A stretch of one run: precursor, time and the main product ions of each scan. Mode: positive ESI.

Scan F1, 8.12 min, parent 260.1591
m/z (Th): 132.043, 146.061, 147.061, 162.047, 175.063, 176.059, 188.072, 235.911, 241.858, 258.141, 260.162
Abundance: 2, 3, 3, 1, 18, 3, 3, 2, 1, 2, 100

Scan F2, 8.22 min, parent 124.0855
m/z (Th): 83.059, 124.086
Abundance: 2, 100

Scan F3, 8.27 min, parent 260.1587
m/z (Th): 106.060, 132.077, 146.062, 148.057, 158.059, 175.062, 175.147, 176.068, 177.074, 188.072, 190.074, 190.143, 203.108, 203.874, 207.871, 241.144, 256.864, 258.147
Abundance: 7, 4, 16, 7, 10, 100, 4, 13, 7, 12, 5, 7, 5, 4, 5, 4, 3, 5

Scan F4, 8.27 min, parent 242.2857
m/z (Th): 85.100, 123.107, 133.066, 141.071, 172.095, 176.071, 186.107, 202.084, 240.232, 242.283
Abundance: 6, 5, 4, 4, 4, 9, 5, 4, 4, 100

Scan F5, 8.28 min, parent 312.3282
m/z (Th): 88.051, 95.085, 156.060, 163.143, 181.164, 186.051, 187.059, 195.120, 224.106, 242.113, 242.253, 244.154, 255.215, 268.299, 275.273, 282.912, 310.312, 312.325
Abundance: 5, 5, 5, 5, 6, 3, 4, 4, 4, 5, 3, 4, 4, 4, 5, 6, 11, 100

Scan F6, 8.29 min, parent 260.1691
m/z (Th): 130.065, 132.039, 146.061, 147.064, 158.061, 174.051, 174.948, 175.062, 176.060, 177.076, 188.069, 189.076, 190.078, 198.087, 198.185, 258.151
Abundance: 7, 10, 23, 23, 10, 15, 6, 100, 24, 16, 41, 21, 6, 9, 6, 43

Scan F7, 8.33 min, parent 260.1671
m/z (Th): 130.064, 130.131, 132.040, 146.064, 146.971, 147.069, 162.069, 175.061, 176.063, 184.086, 186.052, 188.053, 189.072, 202.090, 237.766, 260.163
Abundance: 1, 1, 1, 2, 1, 2, 1, 24, 3, 2, 1, 1, 1, 1, 2, 100

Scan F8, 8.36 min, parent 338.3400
m/z (Th): 95.085, 97.101, 111.115, 114.089, 116.106, 125.091, 137.135, 139.113, 152.006, 163.149, 165.121, 203.174, 257.270, 268.263, 268.299, 303.281, 303.305, 304.309, 305.962, 321.303, 338.344
Abundance: 7, 6, 7, 8, 8, 9, 8, 15, 10, 13, 7, 8, 9, 6, 6, 9, 7, 5, 12, 8, 100

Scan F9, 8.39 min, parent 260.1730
m/z (Th): 99.134, 111.081, 130.062, 131.070, 132.043, 146.059, 147.065, 152.897, 155.057, 174.057, 175.063, 176.070, 187.084, 188.072, 189.082, 190.090, 203.072, 215.104, 230.144, 247.825, 258.152, 258.185
Abundance: 8, 5, 5, 4, 4, 11, 20, 7, 7, 4, 100, 10, 6, 26, 8, 5, 5, 4, 4, 5, 4, 4

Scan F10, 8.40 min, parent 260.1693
m/z (Th): 129.057, 130.064, 146.059, 147.064, 162.059, 174.054, 175.062, 175.147, 176.060, 177.065, 187.932, 188.070, 189.075, 200.095, 203.092, 224.872, 237.796, 258.149, 258.284
Abundance: 4, 7, 3, 16, 4, 9, 100, 3, 4, 5, 7, 17, 7, 3, 11, 4, 8, 9, 4

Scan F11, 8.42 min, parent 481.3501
m/z (Th): 93.069, 125.063, 203.123, 240.886, 251.159, 294.783, 307.215, 326.317, 421.350, 460.329, 467.279, 479.376, 479.758, 481.351
Abundance: 4, 6, 3, 4, 4, 5, 3, 3, 3, 6, 4, 6, 3, 100

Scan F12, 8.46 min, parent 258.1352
m/z (Th): 90.978, 102.090, 132.042, 133.047, 146.060, 147.064, 161.046, 174.056, 175.037, 175.062, 176.065, 188.069, 189.055, 189.075, 190.078, 199.059, 207.873, 212.041, 216.098, 252.946
Abundance: 5, 10, 4, 7, 18, 22, 6, 11, 10, 100, 6, 38, 7, 18, 5, 5, 5, 7, 7, 5

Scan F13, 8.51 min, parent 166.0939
m/z (Th): 82.026, 84.044, 85.041, 107.057, 124.086, 125.072, 125.964, 137.097, 142.962, 148.087, 166.095
Abundance: 6, 10, 4, 5, 87, 14, 6, 4, 5, 13, 100

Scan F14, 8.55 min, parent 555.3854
m/z (Th): 118.087, 127.108, 135.115, 153.091, 166.092, 169.163, 175.141, 177.113, 190.893, 197.132, 220.127, 227.194, 241.051, 311.303, 364.176, 414.233, 533.294, 535.510, 552.399, 552.821, 553.404, 555.390
Abundance: 4, 4, 8, 4, 4, 4, 4, 6, 4, 4, 4, 4, 4, 5, 4, 5, 4, 4, 4, 4, 6, 100

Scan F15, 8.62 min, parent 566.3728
m/z (Th): 117.093, 135.117, 150.093, 199.166, 210.121, 227.199, 282.280, 283.264, 309.278, 309.335, 310.302, 311.288, 315.214, 369.427, 375.247, 385.057, 529.027, 557.242, 563.295, 563.376, 564.337, 566.371
Abundance: 3, 3, 2, 2, 2, 21, 4, 5, 2, 3, 3, 3, 2, 3, 2, 2, 2, 2, 2, 3, 3, 100

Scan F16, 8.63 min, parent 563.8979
m/z (Th): 117.089, 124.004, 132.063, 133.083, 158.097, 174.056, 199.170, 205.125, 227.199, 228.211, 265.178, 273.194, 281.308, 282.275, 283.266, 297.293, 310.202, 310.313, 338.247, 457.331, 527.494, 561.492
Abundance: 13, 13, 14, 19, 12, 13, 22, 15, 100, 15, 14, 18, 14, 19, 15, 13, 13, 29, 18, 12, 19, 14

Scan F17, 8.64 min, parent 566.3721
m/z (Th): 138.101, 157.099, 163.149, 165.089, 171.137, 175.136, 207.140, 227.197, 228.205, 245.827, 255.226, 282.272, 283.275, 288.193, 299.310, 310.309, 428.781, 563.377, 563.549, 563.890, 564.393, 566.373
Abundance: 3, 3, 6, 6, 3, 4, 4, 12, 5, 3, 6, 9, 6, 3, 5, 11, 3, 4, 3, 6, 10, 100

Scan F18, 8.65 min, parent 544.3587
m/z (Th): 75.077, 109.024, 116.067, 117.095, 135.098, 165.096, 175.140, 199.138, 200.171, 227.200, 233.183, 259.133, 276.108, 408.768, 456.881, 463.264, 487.342, 493.987, 497.341, 534.378, 541.889, 544.358
Abundance: 3, 2, 3, 4, 3, 10, 5, 3, 3, 30, 3, 3, 2, 3, 5, 2, 5, 3, 3, 3, 4, 100

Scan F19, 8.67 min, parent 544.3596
m/z (Th): 111.058, 148.009, 171.131, 183.180, 186.119, 227.203, 246.755, 247.722, 274.136, 302.206, 371.325, 399.290, 429.378, 439.287, 457.240, 516.019, 541.230, 541.874, 542.140, 542.361, 542.401, 544.361
Abundance: 2, 3, 2, 4, 2, 7, 2, 3, 3, 2, 2, 2, 2, 2, 2, 2, 2, 3, 3, 3, 2, 100

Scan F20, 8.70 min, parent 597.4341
m/z (Th): 117.089, 597.434
Abundance: 1, 100

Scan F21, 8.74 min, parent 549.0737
m/z (Th): 85.104, 99.078, 101.074, 108.086, 115.074, 117.090, 120.085, 133.085, 146.111, 165.090, 175.131, 196.961, 199.163, 233.175, 282.276, 291.222, 299.063, 300.281, 429.381, 481.256, 545.859, 547.380
Abundance: 13, 12, 15, 12, 9, 100, 11, 17, 18, 25, 93, 9, 23, 50, 19, 9, 9, 9, 12, 9, 14, 11

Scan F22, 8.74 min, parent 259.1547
m/z (Th): 130.067, 133.053, 146.048, 147.066, 149.107, 174.051, 175.064, 176.061, 186.051, 187.043, 188.068, 189.077, 203.947, 212.104, 241.270, 243.049, 259.152
Abundance: 6, 6, 3, 14, 4, 18, 100, 16, 12, 4, 46, 14, 4, 4, 4, 7, 21

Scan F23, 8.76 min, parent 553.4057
m/z (Th): 81.030, 117.087, 118.092, 127.053, 146.111, 152.006, 175.133, 188.068, 190.894, 215.142, 227.197, 233.176, 270.703, 311.292, 312.293, 342.747, 383.847, 550.633, 551.516, 551.636, 551.693, 553.409
Abundance: 2, 6, 1, 2, 2, 2, 3, 1, 2, 2, 2, 4, 1, 2, 1, 2, 2, 2, 2, 2, 2, 100

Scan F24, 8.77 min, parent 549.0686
m/z (Th): 99.080, 117.089, 137.109, 146.110, 156.080, 165.092, 171.139, 175.129, 176.139, 177.129, 199.168, 200.173, 227.200, 233.175, 285.334, 293.244, 299.296, 309.268, 311.300, 532.405, 546.384, 546.489
Abundance: 18, 93, 21, 42, 17, 64, 21, 47, 25, 16, 73, 27, 100, 45, 15, 14, 15, 17, 24, 14, 17, 20

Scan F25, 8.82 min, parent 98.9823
m/z (Th): 84.075, 98.983
Abundance: 5, 100

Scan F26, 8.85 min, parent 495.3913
m/z (Th): 98.983, 101.065, 121.058, 169.096, 267.178, 333.319, 435.360, 436.357, 454.405, 457.338, 492.559
Abundance: 100, 4, 4, 4, 7, 4, 19, 4, 3, 17, 4

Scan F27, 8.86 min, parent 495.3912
m/z (Th): 87.047, 98.982, 115.076, 116.990, 147.039, 166.083, 267.172, 369.296, 435.366, 436.362, 457.300, 457.345, 458.340, 478.282
Abundance: 5, 100, 4, 3, 3, 3, 17, 4, 27, 8, 3, 11, 3, 3

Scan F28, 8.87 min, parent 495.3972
m/z (Th): 98.983, 116.994, 179.090, 183.204, 221.156, 267.165, 289.154, 365.168, 414.326, 435.323, 435.361, 436.351, 436.452, 457.336, 493.549
Abundance: 100, 9, 3, 4, 4, 9, 4, 4, 4, 4, 8, 8, 4, 14, 5

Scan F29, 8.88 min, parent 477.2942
m/z (Th): 98.983, 116.992, 267.169, 435.365, 436.358
Abundance: 100, 6, 12, 12, 4

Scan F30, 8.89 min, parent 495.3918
m/z (Th): 98.983, 116.991, 169.122, 267.170, 283.178, 435.363, 457.340, 458.352, 459.821
Abundance: 100, 4, 4, 27, 4, 15, 11, 5, 3

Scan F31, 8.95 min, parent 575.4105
m/z (Th): 81.029, 117.091, 146.111, 157.100, 165.090, 167.126, 175.130, 186.121, 195.802, 204.157, 215.146, 233.176, 234.173, 256.118, 259.848, 273.177, 283.211, 352.249, 360.748, 572.033, 572.424, 573.418
Abundance: 14, 100, 31, 34, 14, 13, 43, 50, 22, 25, 23, 51, 32, 12, 12, 17, 12, 15, 12, 13, 38, 28

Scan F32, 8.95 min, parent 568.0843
m/z (Th): 87.040, 97.058, 117.089, 119.094, 121.086, 137.104, 146.110, 175.132, 176.136, 192.138, 207.134, 233.172, 267.170, 282.278, 299.302, 310.308, 311.322, 414.688, 524.406, 539.971, 556.860, 565.561
Abundance: 8, 9, 100, 8, 9, 18, 20, 52, 16, 14, 10, 30, 8, 44, 8, 10, 11, 9, 14, 8, 13, 42

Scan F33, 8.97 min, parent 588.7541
m/z (Th): 81.029, 117.089, 171.133, 175.129, 183.112, 204.156, 208.098, 223.143, 227.201, 233.177, 311.948, 352.244, 366.274, 413.810, 421.334, 558.025, 585.315, 585.475, 586.031, 586.398, 586.483, 587.056
Abundance: 63, 100, 44, 44, 75, 48, 44, 54, 56, 69, 58, 62, 54, 49, 46, 82, 44, 87, 73, 76, 58, 46

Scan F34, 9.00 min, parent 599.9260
m/z (Th): 99.115, 107.088, 121.070, 143.104, 166.058, 166.100, 175.140, 176.090, 183.172, 204.139, 209.133, 227.198, 255.230, 256.238, 275.100, 318.215, 319.226, 334.221, 337.306, 596.607, 597.434, 599.919
Abundance: 17, 12, 11, 11, 19, 34, 16, 13, 18, 11, 15, 81, 64, 34, 12, 13, 21, 12, 13, 27, 100, 50

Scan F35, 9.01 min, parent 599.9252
m/z (Th): 132.099, 165.091, 165.964, 166.099, 168.037, 171.139, 186.132, 190.122, 227.199, 255.227, 290.165, 296.055, 303.229, 319.231, 323.210, 347.277, 535.480, 564.944, 597.322, 597.434, 597.478, 597.959
Abundance: 17, 36, 16, 46, 31, 18, 27, 16, 100, 57, 20, 18, 19, 22, 22, 21, 18, 19, 17, 36, 17, 16

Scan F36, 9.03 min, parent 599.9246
m/z (Th): 90.977, 97.102, 124.071, 128.073, 135.110, 165.117, 166.097, 173.129, 214.980, 227.203, 255.227, 256.243, 283.189, 299.232, 301.227, 319.224, 445.363, 449.191, 597.263, 597.437, 597.522, 597.927
Abundance: 18, 18, 18, 20, 20, 24, 100, 20, 18, 92, 74, 20, 20, 22, 28, 34, 18, 20, 28, 48, 20, 25

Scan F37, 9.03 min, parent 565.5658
m/z (Th): 102.064, 108.087, 109.092, 117.090, 118.090, 135.066, 175.128, 177.106, 233.179, 255.223, 281.295, 282.280, 283.283, 299.310, 309.320, 310.312, 311.301, 327.334, 465.348, 563.374, 563.414, 565.574
Abundance: 6, 12, 6, 40, 6, 6, 23, 9, 14, 9, 9, 100, 16, 21, 8, 81, 9, 7, 6, 8, 6, 64

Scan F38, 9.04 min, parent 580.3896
m/z (Th): 81.031, 98.986, 116.994, 117.089, 169.004, 175.133, 186.119, 227.199, 233.168, 244.166, 248.171, 255.234, 256.236, 267.176, 273.186, 282.280, 353.251, 371.241, 435.367, 577.363, 577.919, 580.390
Abundance: 3, 4, 2, 4, 4, 8, 3, 10, 3, 7, 3, 13, 2, 4, 4, 3, 4, 3, 3, 3, 7, 100

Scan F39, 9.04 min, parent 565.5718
m/z (Th): 117.088, 166.127, 175.131, 224.179, 227.197, 233.170, 281.293, 282.278, 283.283, 291.206, 298.240, 299.305, 300.309, 309.323, 310.308, 311.304, 316.219, 327.340, 517.445, 548.341, 563.386, 565.567
Abundance: 10, 6, 13, 8, 7, 7, 8, 83, 13, 8, 5, 25, 7, 14, 100, 12, 6, 14, 6, 5, 8, 70

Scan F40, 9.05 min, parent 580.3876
m/z (Th): 98.980, 117.087, 127.896, 153.162, 175.134, 210.090, 215.147, 227.201, 255.231, 282.282, 295.227, 299.307, 307.329, 310.310, 324.286, 337.227, 341.318, 389.253, 559.462, 577.497, 578.410, 580.388
Abundance: 3, 4, 2, 1, 2, 2, 3, 6, 8, 3, 2, 2, 2, 2, 3, 2, 2, 2, 1, 2, 3, 100

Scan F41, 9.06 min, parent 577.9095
m/z (Th): 98.982, 117.089, 137.104, 175.129, 204.147, 211.206, 215.141, 217.119, 227.196, 233.175, 244.166, 255.230, 280.268, 299.298, 310.310, 324.286, 325.289, 389.236, 529.633, 575.389, 576.388, 577.913
Abundance: 48, 52, 27, 21, 19, 20, 20, 28, 72, 20, 29, 100, 18, 21, 20, 38, 22, 21, 27, 77, 36, 27

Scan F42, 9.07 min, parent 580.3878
m/z (Th): 98.983, 110.111, 115.077, 117.090, 147.101, 175.131, 215.144, 227.204, 228.203, 243.084, 247.828, 255.230, 295.221, 310.309, 324.290, 535.526, 536.526, 577.906, 577.938, 578.389, 578.887, 580.388
Abundance: 11, 3, 3, 4, 3, 2, 4, 3, 3, 3, 2, 5, 4, 3, 5, 3, 3, 2, 3, 4, 3, 100

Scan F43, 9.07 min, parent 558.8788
m/z (Th): 89.057, 123.094, 124.085, 125.082, 153.127, 165.089, 185.091, 185.157, 199.168, 213.179, 219.214, 227.202, 255.231, 256.235, 284.269, 287.155, 389.240, 549.898, 551.605, 556.380, 556.510, 558.879
Abundance: 11, 26, 100, 27, 7, 26, 7, 12, 16, 10, 9, 27, 17, 23, 7, 7, 8, 10, 8, 8, 8, 98

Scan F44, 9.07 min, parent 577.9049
m/z (Th): 81.029, 98.984, 109.096, 117.092, 124.017, 159.100, 175.131, 196.127, 255.234, 256.231, 282.280, 295.229, 299.299, 311.316, 324.293, 334.243, 351.214, 352.249, 575.399, 575.456, 576.369, 577.906
Abundance: 51, 72, 27, 40, 28, 23, 40, 29, 65, 28, 100, 63, 26, 39, 26, 39, 27, 39, 96, 28, 24, 59

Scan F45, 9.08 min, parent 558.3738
m/z (Th): 87.044, 98.982, 110.075, 124.085, 125.070, 126.065, 165.088, 167.137, 171.141, 177.116, 227.201, 228.217, 255.229, 265.248, 283.269, 284.268, 499.340, 501.464, 537.494, 555.444, 556.529, 558.376
Abundance: 3, 5, 4, 73, 9, 12, 9, 4, 3, 4, 6, 4, 18, 10, 5, 4, 5, 5, 4, 4, 4, 100

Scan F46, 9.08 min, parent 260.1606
m/z (Th): 90.975, 115.014, 116.105, 119.081, 120.040, 146.061, 147.064, 162.051, 172.076, 173.076, 175.061, 176.063, 177.102, 182.966, 188.071, 189.078, 193.065, 258.149, 260.163
Abundance: 1, 1, 1, 1, 1, 1, 3, 1, 1, 1, 18, 6, 1, 1, 6, 2, 1, 2, 100

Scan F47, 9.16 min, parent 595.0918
m/z (Th): 81.031, 99.079, 115.073, 117.090, 163.107, 165.092, 166.082, 175.132, 186.124, 198.903, 215.140, 233.172, 244.159, 250.252, 295.956, 309.995, 310.313, 311.304, 408.304, 468.108, 593.334, 593.585
Abundance: 27, 15, 18, 100, 17, 16, 11, 57, 30, 14, 37, 48, 16, 16, 11, 11, 16, 21, 12, 12, 17, 22

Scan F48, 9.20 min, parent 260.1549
m/z (Th): 133.055, 147.066, 149.047, 171.076, 171.815, 174.052, 175.060, 176.070, 186.055, 188.072, 189.073, 202.069, 253.021, 258.087, 258.153
Abundance: 5, 16, 8, 5, 6, 6, 100, 15, 6, 45, 6, 5, 11, 5, 20

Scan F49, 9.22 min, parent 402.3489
m/z (Th): 113.127, 136.052, 137.059, 138.065, 150.064, 150.190, 163.077, 165.085, 177.090, 181.092, 192.116, 219.173, 223.108, 310.333, 398.308, 400.313, 400.367, 402.349
Abundance: 3, 7, 25, 7, 3, 3, 9, 4, 20, 4, 4, 5, 4, 8, 4, 6, 3, 100

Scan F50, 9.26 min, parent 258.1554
m/z (Th): 85.093, 90.126, 99.118, 110.953, 133.050, 144.046, 146.058, 147.064, 161.041, 173.041, 173.077, 174.054, 175.062, 176.075, 177.065, 178.082, 187.054, 188.067, 189.076, 193.157, 230.158, 256.305
Abundance: 7, 6, 5, 6, 7, 5, 8, 5, 4, 4, 5, 5, 100, 8, 4, 7, 4, 37, 6, 9, 5, 5

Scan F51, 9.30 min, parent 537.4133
m/z (Th): 97.066, 101.066, 117.088, 133.084, 198.906, 211.042, 216.911, 256.261, 268.261, 281.288, 282.273, 283.277, 284.284, 324.104, 371.090, 474.246, 479.316, 495.478, 520.522, 528.853, 534.368, 537.416
Abundance: 7, 11, 8, 6, 14, 8, 6, 8, 7, 13, 49, 26, 7, 7, 8, 6, 8, 6, 6, 7, 14, 100

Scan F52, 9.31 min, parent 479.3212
m/z (Th): 98.983, 116.995, 137.006, 194.126, 233.965, 242.270, 267.172, 268.173, 283.139, 283.165, 311.135, 370.321, 419.240, 420.248, 427.254, 431.309, 431.338, 435.336, 435.356, 436.355, 462.437, 479.322
Abundance: 100, 16, 8, 10, 6, 6, 33, 17, 8, 5, 6, 8, 7, 6, 7, 8, 5, 7, 9, 7, 7, 43

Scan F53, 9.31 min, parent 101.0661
m/z (Th): 100.072, 101.069
Abundance: 16, 100

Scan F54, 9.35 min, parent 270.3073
m/z (Th): 149.063, 182.116, 190.133, 210.147, 222.183, 230.140
Abundance: 100, 82, 79, 67, 52, 91

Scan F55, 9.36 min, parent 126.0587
m/z (Th): 75.036, 82.063, 84.060, 97.074, 124.084
Abundance: 85, 66, 60, 49, 100

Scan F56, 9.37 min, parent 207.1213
m/z (Th): 82.066, 83.062, 124.089, 148.086, 150.065, 165.112, 166.099, 167.077, 167.099, 187.080
Abundance: 7, 6, 20, 62, 5, 100, 30, 5, 5, 6

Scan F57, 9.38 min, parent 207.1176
m/z (Th): 83.060, 124.088, 148.085, 152.021, 163.030, 164.073, 165.112, 166.093, 166.116, 188.073
Abundance: 12, 28, 65, 14, 12, 13, 100, 30, 18, 11

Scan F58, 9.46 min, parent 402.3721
m/z (Th): 85.102, 135.115, 140.108, 145.095, 147.112, 149.127, 161.140, 173.137, 174.097, 175.143, 177.084, 202.103, 220.077, 225.157, 227.201, 231.088, 257.226, 303.113, 369.358, 384.361, 400.306, 402.377
Abundance: 5, 5, 7, 8, 6, 14, 10, 7, 7, 8, 5, 6, 5, 5, 6, 6, 5, 5, 6, 6, 8, 100

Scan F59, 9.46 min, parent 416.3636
m/z (Th): 96.089, 99.116, 111.116, 113.130, 118.161, 122.070, 125.132, 149.102, 150.066, 151.073, 152.080, 164.083, 165.092, 173.098, 177.088, 178.093, 189.124, 191.104, 205.121, 209.148, 220.134, 416.365
Abundance: 4, 4, 3, 4, 3, 6, 3, 3, 14, 74, 6, 4, 4, 4, 8, 4, 3, 13, 8, 3, 4, 100

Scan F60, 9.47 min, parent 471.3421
m/z (Th): 104.990, 177.115, 189.118, 203.100, 217.116, 220.006, 228.231, 319.781, 411.325, 428.362, 435.363, 451.359, 451.396, 452.367, 468.278, 469.211, 469.390, 469.442, 471.338
Abundance: 22, 3, 2, 2, 3, 3, 3, 2, 8, 2, 3, 2, 4, 2, 3, 2, 2, 3, 100

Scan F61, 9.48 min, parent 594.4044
m/z (Th): 133.088, 165.091, 169.120, 171.109, 227.198, 230.203, 255.234, 283.260, 284.269, 310.307, 330.345, 336.255, 345.711, 352.251, 429.368, 554.143, 589.930, 591.386, 591.458, 591.928, 592.418, 594.404
Abundance: 3, 2, 2, 2, 2, 2, 5, 6, 3, 5, 2, 2, 2, 2, 3, 2, 2, 4, 2, 11, 4, 100

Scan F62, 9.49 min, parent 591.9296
m/z (Th): 87.039, 97.102, 134.086, 141.170, 165.091, 183.170, 205.085, 211.202, 227.200, 255.231, 283.260, 284.266, 310.311, 317.092, 366.266, 525.332, 549.529, 588.397, 588.519, 588.556, 589.391, 589.545
Abundance: 28, 22, 24, 23, 38, 41, 25, 25, 91, 55, 100, 22, 64, 22, 28, 28, 23, 27, 39, 44, 37, 48

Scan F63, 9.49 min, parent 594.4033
m/z (Th): 117.089, 162.101, 165.086, 166.103, 183.176, 196.021, 227.197, 255.228, 283.257, 284.267, 309.325, 310.307, 311.287, 429.367, 471.425, 543.039, 577.550, 591.462, 591.662, 591.923, 592.426, 594.404
Abundance: 2, 2, 2, 2, 2, 2, 8, 3, 5, 2, 2, 1, 1, 2, 2, 2, 1, 2, 2, 3, 7, 100

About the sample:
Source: Homo sapiens
Instrument: maXis
Study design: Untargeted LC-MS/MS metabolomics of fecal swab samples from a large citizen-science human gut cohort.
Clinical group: healthy
Extract: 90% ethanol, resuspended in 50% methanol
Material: feces
Title: AmericanGut3K dataset
Keywords: Fecal
MassIVE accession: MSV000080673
